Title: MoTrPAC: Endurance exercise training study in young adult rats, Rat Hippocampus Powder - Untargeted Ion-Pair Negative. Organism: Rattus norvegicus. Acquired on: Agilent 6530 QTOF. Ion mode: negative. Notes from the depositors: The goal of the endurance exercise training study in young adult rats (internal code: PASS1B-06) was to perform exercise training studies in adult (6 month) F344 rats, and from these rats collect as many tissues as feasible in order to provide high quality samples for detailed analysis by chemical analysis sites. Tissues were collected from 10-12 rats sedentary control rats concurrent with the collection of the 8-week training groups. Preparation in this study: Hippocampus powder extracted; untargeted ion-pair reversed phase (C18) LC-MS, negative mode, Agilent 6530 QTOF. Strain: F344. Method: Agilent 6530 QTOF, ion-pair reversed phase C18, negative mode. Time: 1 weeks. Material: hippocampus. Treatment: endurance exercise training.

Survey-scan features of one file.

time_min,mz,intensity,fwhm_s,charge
1.05,823.005,9.0e3,8,-
1.08,952.953,6.1e3,4,-
1.08,481.011,5.9e3,5,-
1.08,847.015,5.6e3,5,-
1.10,1158.939,5.2e3,8,-
1.12,419.000,6.9e4,5,1
1.12,860.988,4.5e4,6,-
1.12,763.007,4.0e4,5,1
1.12,665.023,2.6e4,6,-
1.12,1138.960,2.2e4,6,1
1.12,942.995,2.1e4,6,1
1.12,485.033,1.7e4,5,1
1.12,814.929,9.5e3,6,1
1.12,830.899,5.7e3,8,-
1.12,667.024,5.5e3,5,-
1.12,1031.926,5.0e3,6,-
1.12,782.974,5.0e3,10,-
1.13,614.966,1.3e5,5,-
1.13,696.974,1.3e5,5,1
1.13,712.947,1.2e5,6,1
1.13,141.026,1.2e5,6,1
1.13,794.957,1.1e5,5,1
1.13,598.990,1.0e5,6,1
1.13,810.931,9.9e4,5,1
1.13,778.981,8.6e4,5,1
1.13,892.939,8.5e4,5,-
1.13,630.940,8.1e4,5,1
1.13,680.999,7.4e4,5,1
1.13,876.964,7.4e4,5,1
1.13,990.921,6.5e4,6,1
1.13,434.975,6.3e4,5,1
1.13,908.913,6.2e4,6,1
1.13,728.923,6.0e4,5,1
1.13,532.957,5.6e4,6,1
1.13,1072.930,5.3e4,5,1
1.13,501.007,4.8e4,6,1
1.13,583.016,4.7e4,5,-
1.13,958.972,4.5e4,5,-
1.13,321.017,4.4e4,5,1
1.13,1056.953,4.4e4,6,1
1.13,894.937,4.4e4,6,1
1.13,826.905,4.2e4,6,1
1.13,336.992,4.2e4,5,-
1.13,1006.895,4.2e4,6,-
1.13,1088.905,4.1e4,5,1
1.13,616.965,4.1e4,5,1
1.13,157.000,3.8e4,6,1
1.13,976.947,3.7e4,5,1
1.13,1170.911,3.6e4,6,1
1.13,1154.937,3.5e4,5,1
1.13,1008.896,2.8e4,5,1
1.13,1186.888,2.7e4,5,-
1.13,924.889,2.5e4,5,1
1.13,1040.980,2.5e4,5,1
1.13,450.949,2.4e4,6,-
1.13,1104.880,2.3e4,5,1
1.13,646.914,2.2e4,6,1
1.13,960.972,2.2e4,5,1
1.13,975.948,2.0e4,6,-
1.13,1188.887,1.9e4,7,1
1.13,548.932,1.9e4,5,-
1.13,305.041,1.9e4,6,1
1.13,518.980,1.8e4,4,-
1.13,223.033,1.8e4,6,1
1.13,845.013,1.7e4,6,1
1.13,744.899,1.6e4,5,1
1.13,1022.870,1.5e4,6,-
1.13,1122.987,1.2e4,5,-
1.13,912.908,1.1e4,7,-
1.13,1024.872,1.1e4,5,1
1.13,1025.002,1.0e4,6,-
1.13,517.984,1.0e4,4,-
1.13,716.943,9.8e3,8,-
1.13,585.015,9.5e3,6,-
1.13,911.916,9.2e3,5,-
1.13,842.880,9.0e3,6,1
1.13,1163.923,8.5e3,5,1
1.13,1120.855,7.9e3,5,-
1.13,1032.925,7.9e3,4,1
1.13,338.991,7.7e3,6,-
1.13,1179.898,7.4e3,4,-
1.13,880.962,7.2e3,6,-
1.13,1122.854,7.2e3,5,-
1.13,550.931,7.1e3,5,-
1.13,1114.934,6.7e3,5,1
1.13,1162.922,6.5e3,4,-
1.13,1107.007,6.3e3,6,-
1.13,1081.921,6.1e3,6,2
1.13,829.040,5.9e3,5,-
1.13,700.973,5.8e3,6,-
1.13,1105.937,5.6e3,7,-
1.13,1121.912,5.2e3,5,2
1.13,1080.916,5.1e3,4,-
1.13,1113.930,5.1e3,4,-
1.13,1129.910,5.1e3,4,-
1.13,1064.942,5.1e3,4,-
1.13,1016.949,4.9e3,5,1
1.15,59.018,1.4e4,11,-
1.15,1164.427,5.0e3,6,2
1.23,145.062,6.1e4,3,1
